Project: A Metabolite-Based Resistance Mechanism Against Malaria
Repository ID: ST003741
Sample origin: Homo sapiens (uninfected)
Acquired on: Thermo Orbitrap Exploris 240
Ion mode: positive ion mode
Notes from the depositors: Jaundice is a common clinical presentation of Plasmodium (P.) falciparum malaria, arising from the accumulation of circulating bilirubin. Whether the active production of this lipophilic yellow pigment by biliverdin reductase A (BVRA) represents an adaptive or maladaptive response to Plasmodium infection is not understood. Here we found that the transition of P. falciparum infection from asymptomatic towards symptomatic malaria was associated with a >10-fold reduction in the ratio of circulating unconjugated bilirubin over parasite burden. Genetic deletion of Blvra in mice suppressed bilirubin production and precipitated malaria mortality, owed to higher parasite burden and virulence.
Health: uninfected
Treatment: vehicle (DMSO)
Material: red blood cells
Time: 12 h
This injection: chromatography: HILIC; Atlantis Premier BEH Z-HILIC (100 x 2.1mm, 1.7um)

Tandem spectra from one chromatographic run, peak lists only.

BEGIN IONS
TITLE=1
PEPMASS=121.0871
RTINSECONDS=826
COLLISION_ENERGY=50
40.5452 5
45.7934 5
45.8245 4
54.8575 5
71.5352 6
74.0785 100
77.7661 6
110.6844 5
121.0873 30
END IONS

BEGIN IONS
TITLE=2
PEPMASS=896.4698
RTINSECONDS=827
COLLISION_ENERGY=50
110.0710 100
120.0806 24
129.1024 43
134.7922 12
184.3120 10
END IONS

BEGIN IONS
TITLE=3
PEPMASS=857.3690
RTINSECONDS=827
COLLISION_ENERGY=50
110.0710 100
129.1018 65
247.8891 67
387.4178 67
641.7313 54
END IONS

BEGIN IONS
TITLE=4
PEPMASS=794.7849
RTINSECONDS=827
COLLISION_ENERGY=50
94.1949 99
100.2443 84
113.4013 86
175.7001 85
197.7832 100
231.5398 94
679.1342 84
END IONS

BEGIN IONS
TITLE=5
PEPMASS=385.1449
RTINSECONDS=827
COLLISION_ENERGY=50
54.0384 94
62.6483 100
64.9151 88
END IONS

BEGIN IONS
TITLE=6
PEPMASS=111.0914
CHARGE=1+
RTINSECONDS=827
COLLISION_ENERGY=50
70.0651 21
111.0915 100
END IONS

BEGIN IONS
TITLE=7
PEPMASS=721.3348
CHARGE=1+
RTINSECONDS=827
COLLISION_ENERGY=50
84.0809 71
86.0966 62
110.0714 100
120.0806 37
END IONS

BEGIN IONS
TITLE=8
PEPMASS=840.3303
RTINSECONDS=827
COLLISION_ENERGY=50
110.0715 100
120.0813 26
470.7023 28
628.6669 21
END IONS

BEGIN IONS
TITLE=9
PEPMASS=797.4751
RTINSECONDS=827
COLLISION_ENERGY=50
821.4036 85
835.2259 100
938.9577 83
1414.2216 87
END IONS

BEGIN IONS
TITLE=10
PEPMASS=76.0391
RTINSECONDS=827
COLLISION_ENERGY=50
47.7493 96
60.2660 88
66.3550 78
76.0393 100
END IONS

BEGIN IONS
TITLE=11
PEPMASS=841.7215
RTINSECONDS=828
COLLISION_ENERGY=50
574.7795 79
654.3673 100
END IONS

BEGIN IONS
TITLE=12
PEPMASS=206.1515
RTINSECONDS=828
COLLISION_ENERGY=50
54.8837 69
206.1521 100
END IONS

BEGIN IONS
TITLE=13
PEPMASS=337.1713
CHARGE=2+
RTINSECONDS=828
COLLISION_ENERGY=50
76.3338 84
156.8498 74
337.1748 88
414.8032 100
493.4972 90
END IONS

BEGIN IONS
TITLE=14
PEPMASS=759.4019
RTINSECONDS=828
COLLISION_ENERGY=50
84.0808 64
86.0964 82
110.0714 100
253.0995 41
357.1269 38
369.7664 43
END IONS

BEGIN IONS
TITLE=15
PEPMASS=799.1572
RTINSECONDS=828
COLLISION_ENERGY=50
84.0807 92
86.0961 59
110.0715 100
120.0813 32
129.1022 50
END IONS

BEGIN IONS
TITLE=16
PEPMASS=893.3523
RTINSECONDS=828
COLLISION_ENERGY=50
110.0712 100
120.0813 14
129.1026 30
608.6437 11
END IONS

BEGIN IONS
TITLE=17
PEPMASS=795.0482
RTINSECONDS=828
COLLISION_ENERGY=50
228.4268 100
241.7230 85
443.2149 75
END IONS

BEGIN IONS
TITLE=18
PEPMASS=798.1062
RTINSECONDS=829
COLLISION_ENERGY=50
84.0806 49
86.0965 50
110.0716 100
129.1020 30
END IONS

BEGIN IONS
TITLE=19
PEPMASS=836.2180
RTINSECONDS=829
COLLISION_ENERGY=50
228.4307 100
372.2862 84
END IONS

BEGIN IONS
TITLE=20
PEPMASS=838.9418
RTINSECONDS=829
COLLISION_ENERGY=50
90.8157 82
94.4514 99
133.2440 77
443.4020 100
END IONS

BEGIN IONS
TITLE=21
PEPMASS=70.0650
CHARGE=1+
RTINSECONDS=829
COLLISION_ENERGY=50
70.0651 100
END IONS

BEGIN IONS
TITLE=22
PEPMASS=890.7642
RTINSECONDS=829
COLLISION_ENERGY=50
400.1628 77
466.2650 44
500.8775 53
553.3134 76
654.3608 78
655.3525 63
693.0474 56
767.4419 100
831.4708 66
885.9387 69
END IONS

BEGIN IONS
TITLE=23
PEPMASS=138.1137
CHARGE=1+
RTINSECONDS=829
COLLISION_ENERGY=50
74.0785 100
121.0773 6
121.0875 28
END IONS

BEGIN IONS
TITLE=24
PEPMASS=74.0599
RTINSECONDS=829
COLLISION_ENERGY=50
46.0651 100
74.0600 10
END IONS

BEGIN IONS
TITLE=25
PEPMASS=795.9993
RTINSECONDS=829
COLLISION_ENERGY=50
95.9699 71
110.0717 100
130.0329 82
463.6999 86
537.8214 83
END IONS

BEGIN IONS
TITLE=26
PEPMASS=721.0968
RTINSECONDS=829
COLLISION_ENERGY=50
84.0807 33
86.0960 34
110.0716 100
120.0810 39
140.1077 27
END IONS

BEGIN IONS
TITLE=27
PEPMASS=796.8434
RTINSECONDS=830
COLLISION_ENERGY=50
654.3589 83
750.8929 83
796.8532 100
END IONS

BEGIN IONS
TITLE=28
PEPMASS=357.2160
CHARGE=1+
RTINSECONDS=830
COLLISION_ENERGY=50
61.5093 94
66.7577 76
67.8426 87
127.3467 93
156.4843 100
204.9870 78
242.7060 79
315.2409 81
END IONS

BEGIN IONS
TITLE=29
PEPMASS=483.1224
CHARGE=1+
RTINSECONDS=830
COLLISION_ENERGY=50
55.4395 94
61.5578 95
94.7919 98
160.3332 83
204.6283 89
228.4352 100
END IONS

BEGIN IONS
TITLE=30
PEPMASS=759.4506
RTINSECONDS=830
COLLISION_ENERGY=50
84.0808 44
86.0959 53
110.0713 100
120.0805 36
129.1024 29
END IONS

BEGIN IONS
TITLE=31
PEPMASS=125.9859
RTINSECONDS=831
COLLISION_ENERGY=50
84.9525 20
84.9593 31
88.0762 22
108.0442 100
END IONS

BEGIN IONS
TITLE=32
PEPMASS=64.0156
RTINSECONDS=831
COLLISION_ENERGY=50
40.1781 81
42.2752 84
44.7191 77
45.5278 75
46.2681 69
46.9921 67
47.0345 83
48.2230 71
48.8068 100
49.2967 74
49.6542 80
50.7856 86
52.7205 73
54.1290 81
56.6108 81
58.9652 85
60.5670 71
62.0960 71
END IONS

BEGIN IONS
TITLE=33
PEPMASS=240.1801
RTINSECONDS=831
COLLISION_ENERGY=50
58.2960 100
67.6412 84
94.4465 89
105.0576 92
230.7121 90
END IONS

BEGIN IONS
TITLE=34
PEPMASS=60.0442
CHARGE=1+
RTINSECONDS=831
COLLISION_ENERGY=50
42.0338 2
43.0178 37
53.8967 1
60.0443 100
END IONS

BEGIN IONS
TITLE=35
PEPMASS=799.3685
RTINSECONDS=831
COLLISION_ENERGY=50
84.0807 63
86.0965 49
110.0715 100
120.0806 38
END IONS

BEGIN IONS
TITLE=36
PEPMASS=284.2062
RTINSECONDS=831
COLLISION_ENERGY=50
65.3193 77
66.7190 74
71.5799 73
72.7369 78
126.1906 100
140.0725 81
191.8777 98
264.8879 73
END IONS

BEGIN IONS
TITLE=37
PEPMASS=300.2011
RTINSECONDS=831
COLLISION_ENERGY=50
83.9122 79
84.5843 70
87.2137 77
97.4440 86
112.7758 100
129.2248 94
185.3397 81
193.6955 84
END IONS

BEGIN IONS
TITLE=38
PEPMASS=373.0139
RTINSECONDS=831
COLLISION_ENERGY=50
51.2240 83
54.6876 83
73.2513 89
74.7025 90
88.2750 92
131.3847 92
228.4237 100
END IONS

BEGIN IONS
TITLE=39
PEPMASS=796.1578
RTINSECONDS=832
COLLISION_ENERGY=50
97.8268 34
110.0715 100
167.5721 36
175.8674 30
364.7664 33
END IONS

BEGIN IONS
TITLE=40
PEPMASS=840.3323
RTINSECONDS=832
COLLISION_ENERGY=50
89.1245 17
110.0714 100
120.0806 29
444.6795 18
END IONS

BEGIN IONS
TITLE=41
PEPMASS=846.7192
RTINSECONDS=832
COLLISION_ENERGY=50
463.1865 92
700.3485 100
725.5543 94
END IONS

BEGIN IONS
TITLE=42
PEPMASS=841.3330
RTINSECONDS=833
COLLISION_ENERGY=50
654.3673 56
655.3540 55
767.4366 100
END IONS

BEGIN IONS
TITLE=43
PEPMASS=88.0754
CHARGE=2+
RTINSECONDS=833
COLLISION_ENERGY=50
43.0178 16
43.7286 8
49.9586 9
60.0152 8
62.6431 8
62.9948 9
70.0650 61
88.0755 100
92.7940 8
136.9784 9
173.3170 8
END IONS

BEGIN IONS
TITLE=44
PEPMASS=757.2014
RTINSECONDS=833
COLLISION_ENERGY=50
650.3665 100
END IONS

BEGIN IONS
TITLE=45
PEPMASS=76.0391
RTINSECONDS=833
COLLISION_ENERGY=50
41.8396 89
76.0395 100
END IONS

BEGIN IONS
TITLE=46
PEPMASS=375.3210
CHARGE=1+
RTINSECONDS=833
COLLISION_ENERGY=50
61.5645 79
116.1885 82
218.5620 94
228.4144 93
340.9667 100
END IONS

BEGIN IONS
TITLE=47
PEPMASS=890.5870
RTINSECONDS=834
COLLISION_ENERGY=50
422.1034 53
441.1838 53
474.2074 57
553.3121 72
654.3577 97
767.4379 100
866.5099 96
END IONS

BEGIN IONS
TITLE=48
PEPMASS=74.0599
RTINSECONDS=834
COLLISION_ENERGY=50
46.0650 100
74.0600 10
END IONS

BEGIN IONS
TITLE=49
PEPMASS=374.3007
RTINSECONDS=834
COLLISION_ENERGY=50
89.3536 86
221.7613 55
227.3148 69
228.4235 100
END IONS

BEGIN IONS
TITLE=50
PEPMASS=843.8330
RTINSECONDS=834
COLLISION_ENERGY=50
840.1234 100
END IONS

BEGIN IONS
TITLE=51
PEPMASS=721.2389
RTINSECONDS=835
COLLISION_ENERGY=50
84.0807 83
86.0962 96
110.0715 100
120.0812 48
141.1018 35
190.8068 32
645.6472 37
END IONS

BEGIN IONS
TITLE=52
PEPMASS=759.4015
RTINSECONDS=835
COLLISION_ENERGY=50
84.0806 47
86.0961 50
110.0712 100
120.0810 31
129.1024 28
438.6595 25
END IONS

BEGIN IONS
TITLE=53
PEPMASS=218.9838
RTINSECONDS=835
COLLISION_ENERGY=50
56.4592 99
61.6168 87
70.3084 99
77.1690 83
78.9645 100
102.4588 96
112.8153 90
154.7551 98
END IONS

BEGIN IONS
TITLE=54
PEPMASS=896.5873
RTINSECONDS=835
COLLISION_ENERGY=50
973.8429 91
1147.6160 97
1424.2618 92
5226.4946 100
END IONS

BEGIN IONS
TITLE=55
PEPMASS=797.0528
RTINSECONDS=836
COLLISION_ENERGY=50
797.1320 100
1124.9972 78
1236.3319 75
1538.0925 71
2065.0867 84
2910.1660 91
END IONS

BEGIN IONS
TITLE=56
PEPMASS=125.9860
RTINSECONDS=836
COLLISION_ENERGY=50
63.9317 29
84.9596 44
108.0446 100
END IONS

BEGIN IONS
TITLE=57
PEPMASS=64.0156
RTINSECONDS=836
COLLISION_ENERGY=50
49.9845 100
50.4186 86
59.7455 100
END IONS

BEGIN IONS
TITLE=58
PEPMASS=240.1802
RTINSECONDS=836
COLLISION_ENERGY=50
51.0479 95
71.1392 88
84.6589 88
108.3606 100
END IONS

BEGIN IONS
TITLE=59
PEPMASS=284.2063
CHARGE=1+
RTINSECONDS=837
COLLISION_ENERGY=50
56.1846 78
62.3721 83
63.4483 80
67.4910 79
124.8707 100
149.7263 78
END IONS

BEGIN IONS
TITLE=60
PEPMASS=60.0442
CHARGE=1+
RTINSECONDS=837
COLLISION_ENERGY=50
42.0338 3
43.0178 38
60.0443 100
END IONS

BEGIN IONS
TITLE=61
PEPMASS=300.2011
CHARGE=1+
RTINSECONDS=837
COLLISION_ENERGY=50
51.9169 81
57.9059 88
87.1588 90
95.2573 100
96.1440 84
97.7432 74
98.1295 88
100.3816 84
END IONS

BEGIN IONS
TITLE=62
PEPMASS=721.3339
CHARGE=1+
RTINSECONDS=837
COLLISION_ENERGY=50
84.0808 61
86.0966 66
110.0714 100
120.0818 33
129.1025 30
134.0325 28
394.1037 35
477.3319 36
632.7294 34
END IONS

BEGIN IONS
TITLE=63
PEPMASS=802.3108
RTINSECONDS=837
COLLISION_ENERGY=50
84.0807 51
110.0713 100
120.0804 31
129.1021 33
276.1027 25
END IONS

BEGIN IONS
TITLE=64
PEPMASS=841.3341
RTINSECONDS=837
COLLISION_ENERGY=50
467.1893 48
527.7996 45
553.3106 43
654.3604 100
749.4446 54
767.4445 71
772.9236 53
776.8184 37
END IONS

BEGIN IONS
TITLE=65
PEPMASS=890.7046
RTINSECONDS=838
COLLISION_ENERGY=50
467.1895 39
538.2219 32
637.3331 51
654.3638 90
767.4484 100
END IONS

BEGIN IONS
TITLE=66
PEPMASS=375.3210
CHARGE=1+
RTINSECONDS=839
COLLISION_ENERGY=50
92.9979 97
150.5042 92
204.2911 85
319.8990 100
END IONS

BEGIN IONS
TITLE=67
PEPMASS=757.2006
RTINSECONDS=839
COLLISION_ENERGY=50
469.4988 100
END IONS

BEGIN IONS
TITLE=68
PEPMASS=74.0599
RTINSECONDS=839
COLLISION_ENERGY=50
46.0650 100
74.0601 9
END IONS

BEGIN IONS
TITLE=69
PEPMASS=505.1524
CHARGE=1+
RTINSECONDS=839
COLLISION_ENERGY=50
57.5203 97
94.1536 100
293.6059 95
END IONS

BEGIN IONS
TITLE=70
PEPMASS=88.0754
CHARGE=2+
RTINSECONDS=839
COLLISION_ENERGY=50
43.0178 19
47.1568 8
60.1089 8
65.5458 8
69.9423 7
70.0651 47
71.0487 10
83.0662 7
88.0757 100
END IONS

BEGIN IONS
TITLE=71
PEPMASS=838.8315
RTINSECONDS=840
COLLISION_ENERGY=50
484.4633 89
573.5824 100
END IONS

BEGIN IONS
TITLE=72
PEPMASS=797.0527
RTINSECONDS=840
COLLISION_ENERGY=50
764.4406 100
767.4411 100
END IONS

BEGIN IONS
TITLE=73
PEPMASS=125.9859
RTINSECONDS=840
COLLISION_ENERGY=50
63.0365 26
81.0333 27
84.9595 53
87.9547 28
94.8582 30
108.0443 100
END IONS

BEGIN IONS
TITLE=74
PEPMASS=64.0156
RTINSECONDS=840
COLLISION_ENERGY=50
45.8959 100
49.3913 84
56.9351 97
END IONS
